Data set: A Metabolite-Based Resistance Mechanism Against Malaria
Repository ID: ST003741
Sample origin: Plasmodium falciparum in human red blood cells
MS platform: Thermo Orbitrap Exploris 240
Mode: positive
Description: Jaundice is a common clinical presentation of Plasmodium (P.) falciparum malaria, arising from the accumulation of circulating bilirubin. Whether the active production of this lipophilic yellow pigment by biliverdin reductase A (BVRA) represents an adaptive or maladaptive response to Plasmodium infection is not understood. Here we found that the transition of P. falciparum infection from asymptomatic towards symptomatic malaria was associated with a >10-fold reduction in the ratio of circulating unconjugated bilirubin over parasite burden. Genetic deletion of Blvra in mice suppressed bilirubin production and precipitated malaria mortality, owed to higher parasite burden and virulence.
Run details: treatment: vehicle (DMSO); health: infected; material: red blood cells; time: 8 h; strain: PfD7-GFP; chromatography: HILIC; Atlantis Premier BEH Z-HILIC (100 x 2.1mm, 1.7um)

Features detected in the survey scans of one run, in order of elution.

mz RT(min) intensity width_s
757.6010 15.89 5.6e5 6
858.2254 15.89 4.1e5 15
813.1617 15.89 3.7e5 9
759.6514 15.89 3.5e5 19
850.3920 15.89 3.4e5 42
896.7615 15.89 3.0e5 17
839.4984 15.89 3.0e5 13
802.2075 15.89 2.9e5 17
172.1328 15.89 2.9e5 190
892.8778 15.89 2.7e5 11
837.3848 15.89 2.7e5 5
894.2305 15.89 2.6e5 14
843.2749 15.89 2.4e5 22
839.7762 15.89 2.3e5 16
93.4944 15.89 2.2e5 65
793.2610 15.89 2.2e5 6
893.6433 15.89 2.1e5 19
759.7017 15.89 2.0e5 18
758.4004 15.89 1.8e5 17
843.4980 15.90 5.0e5 6
888.1743 15.90 4.8e5 7
799.1050 15.90 4.5e5 12
891.2943 15.90 4.1e5 22
889.5278 15.90 3.8e5 7
888.1158 15.90 3.4e5 17
839.7210 15.90 3.4e5 15
888.4680 15.90 3.0e5 13
890.1157 15.90 2.9e5 15
805.5294 15.90 2.8e5 6
896.4664 15.90 2.5e5 12
93.4883 15.90 2.4e5 111
799.6833 15.90 2.3e5 22
756.6001 15.90 2.2e5 18
888.9395 15.90 1.8e5 19
848.3289 15.90 1.6e5 7
779.3349 15.90 1.4e5 6
840.0543 15.90 1.4e5 9
891.7637 15.92 4.8e5 6
838.8300 15.92 4.8e5 15
893.9944 15.92 4.5e5 5
800.1024 15.92 4.3e5 8
888.2321 15.92 4.2e5 19
846.7175 15.92 4.2e5 8
889.9981 15.92 3.9e5 8
793.9969 15.92 3.6e5 4
888.3503 15.92 3.5e5 28
892.9384 15.92 3.5e5 30
758.2005 15.92 2.7e5 9
779.7907 15.92 2.7e5 9
779.4260 15.92 2.4e5 23
837.4427 15.92 2.4e5 12
888.6441 15.92 2.1e5 12
757.7515 15.92 1.9e5 10
885.4650 15.92 1.9e5 10
758.0004 15.92 1.9e5 8
795.4738 15.92 1.9e5 29
886.1753 15.92 1.6e5 10
892.8207 15.92 1.5e5 6
794.5774 15.92 1.5e5 6
800.2072 15.93 3.1e5 12
799.8923 15.93 3.0e5 7
891.4687 15.93 2.9e5 31
842.8874 15.93 2.7e5 21
893.7017 15.93 2.6e5 21
795.3668 15.93 2.6e5 25
795.7896 15.93 2.1e5 7
794.2086 15.93 2.1e5 24
794.1551 15.93 2.0e5 11
723.1447 15.93 1.9e5 15
759.1000 15.93 1.9e5 9
844.8849 15.93 1.9e5 28
887.8202 15.93 1.7e5 12
714.5583 15.93 1.4e5 7
796.3679 15.95 5.0e5 12
894.1134 15.95 4.3e5 7
800.0489 15.95 3.4e5 20
839.4428 15.95 3.2e5 10
760.0983 15.95 2.8e5 7
844.1633 15.95 2.7e5 10
887.7024 15.95 2.5e5 7
894.0534 15.97 4.5e5 15
850.5035 15.97 3.6e5 24
858.4489 15.97 2.5e5 16
794.1036 15.97 2.5e5 6
843.1666 15.97 2.2e5 6
894.5249 15.97 2.1e5 14
88.5738 15.97 1.7e5 65
772.4022 15.97 1.2e5 9
844.4398 15.98 4.7e5 18
846.6629 15.98 3.7e5 24
796.4735 15.98 3.5e5 24
847.0525 15.98 3.3e5 12
846.8295 15.98 3.2e5 34
759.1505 15.98 2.4e5 6
887.7615 15.98 1.9e5 10
759.9469 15.98 1.9e5 6
845.7733 15.98 1.8e5 17
889.1143 15.98 1.8e5 12
888.4092 16.00 4.1e5 22
896.7015 16.00 3.0e5 11
887.2932 16.00 3.0e5 6
723.4301 16.00 2.5e5 19
723.1920 16.00 2.2e5 25
888.8211 16.00 2.1e5 35
759.7513 16.00 2.1e5 28
890.2935 16.00 1.9e5 8
844.9396 16.00 9.1e4 7
889.7046 16.01 5.0e5 10
813.2144 16.01 3.1e5 8
802.4183 16.01 2.8e5 53
840.1093 16.01 2.7e5 25
885.4082 16.01 2.5e5 7
845.9947 16.01 1.6e5 7
889.2927 16.01 1.3e5 11
896.2874 16.01 1.3e5 4
889.5267 16.03 5.1e5 5
838.7202 16.03 4.7e5 23
794.0487 16.03 3.2e5 10
723.3350 16.03 2.8e5 25
836.4396 16.03 2.6e5 6
858.1140 16.03 2.6e5 7
799.7869 16.03 2.6e5 20
755.0497 16.03 2.5e5 12
794.3129 16.03 1.8e5 10
889.1760 16.03 1.4e5 12
793.8411 16.03 1.3e5 6
886.1133 16.03 1.2e5 6
797.7892 16.04 2.6e5 9
88.5679 16.04 2.1e5 64
885.5788 16.04 1.9e5 8
759.7022 16.04 1.8e5 5
428.0358 16.04 1.1e5 13
840.2208 16.06 5.2e5 12
797.9469 16.06 3.9e5 5
850.1689 16.06 3.6e5 12
888.2911 16.06 3.4e5 38
837.3303 16.06 3.4e5 8
850.2242 16.06 3.1e5 26
802.2599 16.06 2.2e5 28
721.5728 16.06 2.2e5 11
857.1681 16.06 2.1e5 25
803.4707 16.06 2.0e5 23
839.2750 16.06 1.8e5 6
843.1105 16.06 1.7e5 6
793.8907 16.06 1.6e5 6
845.8295 16.06 1.4e5 7
88.5854 16.06 1.2e5 21
839.6645 16.07 2.7e5 26
858.3375 16.07 2.7e5 16
794.9979 16.07 2.6e5 13
756.5990 16.07 2.4e5 12
760.0465 16.07 1.9e5 7
886.2897 16.07 1.7e5 6
896.5839 16.09 2.7e5 14
794.4720 16.09 2.6e5 14
837.1639 16.09 2.3e5 33
886.4656 16.09 1.9e5 6
845.9413 16.09 1.6e5 8
74.0599 16.09 1.4e5 233
844.2174 16.10 3.9e5 14
839.5537 16.10 3.0e5 13
723.2396 16.10 3.0e5 19
799.7347 16.10 2.6e5 12
838.5528 16.10 2.6e5 5
762.2473 16.10 1.8e5 8
378.0570 16.10 1.7e5 6
760.2476 16.10 1.7e5 20
836.4962 16.10 1.5e5 6
842.0541 16.12 3.6e5 6
800.3668 16.12 2.5e5 7
887.5260 16.12 2.2e5 36
887.2315 16.12 2.2e5 15
723.3831 16.12 1.9e5 7
754.9488 16.12 1.0e5 16
843.9442 16.13 4.8e5 17
759.2002 16.13 3.6e5 24
794.8935 16.13 3.6e5 21
756.6502 16.13 2.6e5 13
837.8309 16.13 2.4e5 36
793.3656 16.13 2.4e5 7
839.3308 16.13 2.3e5 8
794.4192 16.13 2.1e5 7
888.9985 16.13 2.0e5 23
805.8436 16.13 1.9e5 16
839.8867 16.13 1.7e5 17
756.2998 16.13 1.7e5 14
845.6628 16.13 1.3e5 13
805.5284 16.15 3.9e5 5
891.5869 16.15 3.4e5 12
798.5788 16.15 3.1e5 27
844.7186 16.15 2.9e5 7
837.0533 16.15 2.6e5 11
797.6843 16.15 2.4e5 18
887.4679 16.15 2.2e5 8
756.4504 16.15 2.1e5 22
757.7014 16.15 2.1e5 14
721.6205 16.15 1.9e5 6
754.9984 16.15 1.8e5 9
714.7250 16.15 1.8e5 22
799.6837 16.15 1.8e5 10
